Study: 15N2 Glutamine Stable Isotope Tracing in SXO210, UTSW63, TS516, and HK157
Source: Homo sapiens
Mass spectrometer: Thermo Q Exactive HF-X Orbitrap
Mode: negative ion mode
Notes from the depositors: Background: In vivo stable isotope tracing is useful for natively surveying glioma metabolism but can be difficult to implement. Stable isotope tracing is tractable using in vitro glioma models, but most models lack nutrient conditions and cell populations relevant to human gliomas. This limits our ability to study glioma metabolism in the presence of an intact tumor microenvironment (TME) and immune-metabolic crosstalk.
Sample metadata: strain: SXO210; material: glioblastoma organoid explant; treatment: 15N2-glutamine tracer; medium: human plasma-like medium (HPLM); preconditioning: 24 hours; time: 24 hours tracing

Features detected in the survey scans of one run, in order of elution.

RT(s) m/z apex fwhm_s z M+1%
171 109.041 9.2e4 5 - -
171 240.059 8.0e4 13 - -
171 215.092 7.1e4 17 - -
171 167.026 6.9e4 13 - -
171 172.098 6.8e4 11 - -
172 71.014 1.2e5 39 - -
172 341.196 1.2e5 49 - -
173 299.026 5.5e5 94 - -
173 373.045 4.1e5 79 1 28
173 237.080 1.2e5 38 - -
173 301.217 9.7e4 14 - -
173 198.905 8.5e4 6 - -
173 166.094 8.1e4 38 - -
174 134.865 1.2e5 7 - -
174 194.939 1.2e5 33 - -
174 121.054 7.1e4 30 - -
174 125.024 6.5e4 9 - -
176 76.958 1.4e5 33 - -
176 674.485 9.2e4 7 - -
176 141.056 8.6e4 15 - -
176 189.113 7.6e4 13 - -
176 283.256 6.7e4 15 - -
176 884.538 6.5e4 10 - -
176 179.014 6.2e4 11 - -
177 152.986 2.6e5 23 - -
177 117.929 1.9e5 63 - -
177 817.580 1.5e5 14 - -
177 288.058 1.3e5 70 - -
177 210.914 1.3e5 56 - -
177 137.910 1.2e5 71 - -
177 142.051 1.1e5 21 - -
177 179.037 1.0e5 6 - -
177 142.996 9.6e4 15 - -
177 178.054 9.3e4 25 - -
177 248.057 9.2e4 16 - -
177 226.007 8.2e4 37 - -
177 820.551 7.6e4 8 - -
178 98.967 6.4e5 95 - -
178 85.004 5.6e5 215 - -
178 325.166 1.4e5 15 - -
178 84.009 1.3e5 21 - -
178 159.102 1.0e5 22 - -
178 736.529 1.0e5 17 - -
179 135.045 1.9e5 29 - -
179 745.559 1.2e5 26 - -
179 790.617 1.1e5 13 - -
179 913.581 9.6e4 18 - -
179 163.004 9.2e4 21 - -
179 792.539 9.1e4 9 - -
179 199.061 8.9e4 30 - -
179 743.543 8.3e4 27 - -
179 327.191 7.0e4 14 - -
179 443.171 7.0e4 13 - -
180 213.964 3.4e5 14 - -
180 104.072 1.7e5 18 - -
180 135.942 1.7e5 19 - -
180 189.040 1.6e5 45 - -
180 301.023 1.1e5 18 - -
181 173.082 5.0e5 53 - -
181 78.967 2.6e5 70 - -
181 102.056 1.2e5 24 - -
181 227.129 9.6e4 21 - -
181 339.075 6.8e4 11 - -
182 134.973 3.6e5 74 - -
182 192.088 2.4e5 21 - -
182 186.113 1.1e5 17 - -
182 105.019 1.1e5 5 - -
182 166.058 9.6e4 10 - -
182 220.887 9.3e4 48 - -
182 164.895 7.5e4 14 - -
182 747.517 7.4e4 9 - -
184 169.098 7.6e5 92 - -
184 132.066 2.0e5 22 - -
184 72.009 9.8e4 8 - -
184 127.897 8.8e4 8 - -
185 96.985 4.1e5 67 - -
185 79.957 2.2e5 27 - -
185 122.022 2.0e5 49 - -
185 300.026 1.3e5 62 - -
185 175.061 8.7e4 11 - -
185 290.105 7.9e4 13 - -
185 240.970 7.7e4 13 - -
186 166.051 3.2e5 23 - -
186 163.004 1.1e5 15 - -
186 198.905 8.0e4 9 - -
186 849.606 6.8e4 11 - -
187 156.998 3.7e5 41 - -
187 738.508 1.4e5 39 - -
187 154.966 1.3e5 59 - -
187 762.585 1.2e5 15 - -
187 858.525 1.1e5 13 - -
187 792.556 9.8e4 19 - -
187 213.149 8.9e4 9 - -
187 167.026 7.2e4 11 - -
188 176.983 5.6e5 68 - -
188 173.118 3.3e5 23 - -
188 334.095 2.4e5 15 - -
188 155.037 1.6e5 27 - -
188 194.940 1.2e5 24 - -
188 299.149 1.1e5 25 - -
